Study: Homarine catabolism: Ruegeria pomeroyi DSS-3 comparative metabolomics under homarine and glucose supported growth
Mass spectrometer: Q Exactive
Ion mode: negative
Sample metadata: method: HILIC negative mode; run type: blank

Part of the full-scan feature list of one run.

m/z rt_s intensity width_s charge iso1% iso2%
115.0025 1472 1.0e5 41 - - -
63.9994 1472 1.0e5 7 - - -
61.0088 1472 9.5e4 54 - - -
66.0336 1472 7.4e4 30 - - -
103.0388 1473 6.1e4 12 - - -
117.0180 1473 1.9e5 46 - - -
143.0703 1473 6.8e4 24 - - -
149.0823 1473 6.7e4 6 - - -
117.0294 1474 1.6e5 48 - - -
123.9432 1474 5.8e4 6 - - -
174.0776 1475 8.0e4 28 - - -
172.9761 1475 6.0e4 9 - - -
155.0088 1476 9.8e4 22 - - -
143.0087 1476 8.1e4 18 - - -
156.9074 1476 7.2e4 29 - - -
142.0248 1477 2.1e5 53 - - -
234.0630 1477 8.5e4 20 - - -
260.0788 1477 7.9e4 52 - - -
176.0820 1477 6.6e4 8 - - -
110.0110 1477 5.5e4 8 - - -
131.0240 1477 5.1e4 8 - - -
106.0159 1478 1.9e5 8 - - -
151.0696 1478 7.1e4 18 - - -
188.0458 1479 1.3e5 60 - - -
112.0221 1479 1.3e5 57 - - -
97.0112 1479 1.2e5 27 - - -
68.0241 1479 8.1e4 21 - - -
210.0880 1479 7.0e4 10 - - -
146.0457 1479 7.0e4 17 - - -
181.0247 1479 6.4e4 6 - - -
61.0007 1480 2.8e5 42 - - -
136.0393 1480 9.7e4 18 - - -
166.0535 1480 8.0e4 8 - - -
107.0602 1480 6.9e4 8 - - -
96.0206 1480 5.3e4 8 - - -
158.0350 1481 2.6e5 23 - - -
96.0317 1481 1.8e5 25 - - -
151.0139 1481 1.5e5 34 - - -
176.0650 1481 1.4e5 11 - - -
195.0881 1481 1.1e5 47 - - -
